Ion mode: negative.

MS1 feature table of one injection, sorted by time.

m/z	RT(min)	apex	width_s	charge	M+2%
367.715	6.79	1.9e1	14	-	-
362.712	6.80	2.9e1	6	-	-
270.852	6.80	2.7e1	9	-	-
340.844	6.80	2.6e1	17	-	-
344.841	6.80	2.4e1	7	-	-
204.880	6.80	1.4e1	5	-	-
186.882	6.80	1.3e1	9	-	-
142.890	6.82	2.3e1	23	-	-
342.834	6.82	2.1e1	10	-	-
529.696	6.82	2.1e1	17	-	-
430.782	6.82	1.4e1	14	-	-
259.820	6.82	1.3e1	9	-	-
321.736	6.82	9.1e0	7	-	-
257.818	6.82	8.1e0	9	-	-
298.785	6.84	3.0e1	15	-	-
405.709	6.84	9.8e0	7	-	-
180.933	6.85	1.2e1	5	-	-
140.893	6.87	3.4e1	49	-	-
309.772	6.87	2.6e1	17	-	-
320.752	6.87	2.2e1	9	-	-
188.877	6.87	1.6e1	10	-	-
246.846	6.90	3.3e1	18	-	-
200.881	6.90	1.9e1	19	-	-
236.857	6.90	1.8e1	15	-	-
222.816	6.90	1.6e1	14	-	-
540.685	6.90	1.5e1	9	-	-
145.893	6.92	2.5e1	5	-	-
320.744	6.92	1.9e1	11	-	-
192.877	6.96	1.2e1	8	-	-
186.885	6.96	1.1e1	7	-	-
448.661	6.97	2.1e1	10	-	-
248.928	6.97	2.1e1	7	-	-
241.857	6.97	1.1e1	10	-	-
318.746	6.99	2.0e1	7	-	-
174.854	6.99	1.4e1	7	-	-
220.824	7.01	3.2e1	12	-	-
242.854	7.01	3.0e1	17	-	-
216.823	7.01	2.1e1	7	-	-
488.777	7.01	1.3e1	6	-	-
618.229	7.02	2.1e1	9	-	-
187.879	7.02	1.8e1	34	-	-
414.740	7.02	1.5e1	9	-	-
420.764	7.02	1.2e1	6	-	-
429.784	7.04	2.8e1	13	-	-
438.661	7.04	1.8e1	9	-	-
220.817	7.07	2.4e1	11	-	-
618.217	7.09	2.7e1	10	-	-
365.724	7.09	2.4e1	7	-	-
314.761	7.09	1.7e1	5	-	-
340.844	7.11	2.1e1	10	-	-
184.883	7.11	2.0e1	20	-	-
358.713	7.11	1.9e1	7	-	-
174.859	7.11	1.4e1	7	-	-
589.562	7.11	1.3e1	8	-	-
413.753	7.11	1.1e1	8	-	-
137.003	7.13	2.0e1	6	-	-
310.769	7.14	3.1e1	6	-	-
190.884	7.14	2.5e1	10	-	-
613.240	7.14	1.5e1	11	-	-
246.929	7.16	2.1e1	17	-	-
218.822	7.18	2.7e1	12	-	-
222.817	7.18	1.8e1	17	-	-
453.664	7.18	1.2e1	12	-	-
527.699	7.19	1.9e1	8	-	-
176.849	7.19	1.4e1	13	-	-
364.712	7.21	2.3e1	10	-	-
557.631	7.21	1.4e1	12	-	-
166.883	7.23	1.9e1	33	-	-
101.963	7.23	1.9e1	16	-	-
206.869	7.23	1.0e1	13	-	-
192.880	7.23	9.4e0	11	-	-
447.794	7.23	6.1e0	8	-	-
362.706	7.24	3.1e1	13	-	-
261.814	7.24	1.4e1	4	-	-
450.654	7.24	1.3e1	7	-	-
630.621	7.24	1.3e1	10	-	-
346.815	7.24	1.1e1	8	-	-
245.804	7.24	1.1e1	24	-	-
250.931	7.26	2.7e1	44	-	-
320.744	7.26	2.6e1	6	-	-
137.002	7.26	2.5e1	7	-	-
148.897	7.26	2.3e1	8	-	-
452.639	7.26	1.8e1	5	-	-
496.715	7.26	1.8e1	8	-	-
314.764	7.26	1.1e1	8	-	-
200.884	7.28	2.4e1	15	-	-
362.713	7.30	2.7e1	9	-	-
531.702	7.30	2.1e1	7	-	-
529.686	7.30	1.8e1	9	-	-
180.851	7.30	1.6e1	11	-	-
102.930	7.31	2.5e1	14	-	-
142.887	7.31	2.2e1	11	-	-
188.882	7.31	1.7e1	6	-	-
190.879	7.33	2.8e1	4	-	-
220.819	7.33	2.4e1	10	-	-
246.848	7.35	3.3e1	21	-	-
145.893	7.35	2.6e1	59	-	-
534.679	7.35	1.7e1	8	-	-
458.780	7.35	5.9e0	5	-	-
303.775	7.36	3.4e1	8	-	-
